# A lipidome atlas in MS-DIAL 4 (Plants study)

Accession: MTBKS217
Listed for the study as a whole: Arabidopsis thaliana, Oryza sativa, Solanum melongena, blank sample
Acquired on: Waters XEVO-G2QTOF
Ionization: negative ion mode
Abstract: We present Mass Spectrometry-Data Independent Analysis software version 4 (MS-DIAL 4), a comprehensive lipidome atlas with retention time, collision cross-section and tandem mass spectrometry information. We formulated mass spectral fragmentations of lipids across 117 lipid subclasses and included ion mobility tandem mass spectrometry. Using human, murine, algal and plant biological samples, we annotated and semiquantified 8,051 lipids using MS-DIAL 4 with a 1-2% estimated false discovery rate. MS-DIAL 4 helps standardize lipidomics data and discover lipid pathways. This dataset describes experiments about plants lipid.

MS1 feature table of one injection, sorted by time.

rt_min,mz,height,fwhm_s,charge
2.55,637.389,4.1e2,4,-
2.55,747.453,7.2e2,3,-
2.55,197.805,5.2e2,3,-
2.55,652.420,4.6e2,3,-
2.55,759.474,3.8e2,3,-
2.55,749.448,2.8e2,3,-
2.55,774.456,3.3e2,2,-
2.56,857.485,4.1e2,3,-
2.56,868.509,3.9e2,4,-
2.56,159.975,3.7e2,2,-
2.56,637.382,3.4e2,3,-
2.57,106.042,3.5e2,2,-
2.58,129.935,3.2e2,1,-
2.58,791.451,2.6e2,2,-
2.58,695.454,4.0e2,3,-
2.58,124.048,3.0e2,4,-
2.59,671.470,5.1e2,5,-
2.59,134.035,3.8e2,2,-
2.59,156.982,3.1e2,3,-
2.59,636.399,2.7e2,2,-
2.59,123.059,2.8e2,2,-
2.59,134.897,2.5e2,1,-
2.60,106.039,4.3e2,2,-
2.60,137.032,2.8e2,2,-
2.61,136.055,2.7e2,2,-
2.61,697.477,3.6e2,1,-
2.62,197.809,5.4e2,4,-
2.62,965.487,3.6e2,1,-
2.63,841.491,5.5e2,3,-
2.63,221.839,4.9e2,4,-
2.63,857.478,3.8e2,3,-
2.63,871.494,2.7e2,1,-
2.63,249.981,3.0e2,1,-
2.63,102.931,2.8e2,2,-
2.64,965.503,4.9e2,2,-
2.64,784.474,3.4e2,2,-
2.64,357.886,3.5e2,2,-
2.64,231.932,2.5e2,3,-
2.64,195.811,6.3e2,2,-
2.64,695.462,4.1e2,5,-
